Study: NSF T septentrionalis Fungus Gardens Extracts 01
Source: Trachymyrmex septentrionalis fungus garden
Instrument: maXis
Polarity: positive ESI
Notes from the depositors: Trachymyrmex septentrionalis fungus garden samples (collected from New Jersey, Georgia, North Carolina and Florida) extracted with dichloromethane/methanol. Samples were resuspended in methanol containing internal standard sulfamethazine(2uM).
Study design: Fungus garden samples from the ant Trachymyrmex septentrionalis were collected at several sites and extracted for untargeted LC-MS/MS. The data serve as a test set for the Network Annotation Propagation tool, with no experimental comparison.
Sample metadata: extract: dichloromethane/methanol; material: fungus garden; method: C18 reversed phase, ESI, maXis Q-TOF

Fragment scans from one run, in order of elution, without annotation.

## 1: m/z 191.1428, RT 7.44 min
mz,intensity
164.1146,5
175.1130,24
175.1473,2
176.1204,4
191.1446,100

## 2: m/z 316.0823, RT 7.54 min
mz,intensity
166.9821,20
173.1335,6
177.1345,7
223.0704,6
233.0245,10
255.2130,7
256.2668,6
260.0202,100
261.0224,23
283.0274,8

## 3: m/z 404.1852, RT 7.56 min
mz,intensity
211.1350,68
232.9695,67
272.1283,69
302.1979,97
303.2746,76
345.1550,71
371.0537,75
371.2340,63
383.1765,78
384.2517,100

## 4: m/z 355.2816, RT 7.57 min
mz,intensity
173.0295,12
175.1138,12
212.8647,16
265.0696,12
266.0690,24
300.0470,24
333.1599,12
334.2076,12
336.3262,18
355.2834,100

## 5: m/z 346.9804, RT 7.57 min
mz,intensity
179.9944,100
180.9957,19
181.9968,14
218.1901,8
231.1147,9
239.1315,11
249.1243,8
256.9138,7
302.2911,6
328.1543,6

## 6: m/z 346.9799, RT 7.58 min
mz,intensity
179.9924,100
180.9878,10
182.9938,10
203.1795,11
233.1273,9
243.1614,6
250.2599,13
273.1591,5
301.1426,8
311.2964,12

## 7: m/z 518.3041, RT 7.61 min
mz,intensity
188.1407,46
228.0987,28
288.1390,12
310.1775,100
311.1928,12
312.1805,13
391.2162,15
414.2411,93
415.2468,42
518.3063,19

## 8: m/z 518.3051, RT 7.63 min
mz,intensity
188.1416,64
195.0664,16
310.1833,65
321.9663,16
336.2001,25
341.1194,16
414.2399,100
415.2493,21
418.1561,16
433.4796,22

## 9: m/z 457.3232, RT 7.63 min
mz,intensity
178.0867,28
181.1231,45
209.1218,53
213.0896,33
226.1425,100
240.1114,26
271.1224,27
275.1031,23
304.1555,23
322.1276,26

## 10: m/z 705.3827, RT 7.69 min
mz,intensity
219.2087,3
237.2213,6
308.2968,9
309.2966,4
336.2874,3
354.2996,22
355.3001,3
376.2786,6
398.2616,4
705.3799,100

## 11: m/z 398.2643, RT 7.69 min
mz,intensity
173.1309,8
225.1622,7
266.1505,5
284.1234,10
310.1152,7
317.1933,12
328.0809,6
336.1890,7
369.2129,9
398.2654,100

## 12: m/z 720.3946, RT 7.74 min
mz,intensity
286.1804,13
548.2469,21
577.5173,68
578.5297,30
600.3447,14
657.3555,14
660.3673,52
661.3698,23
683.4034,13
720.3926,100
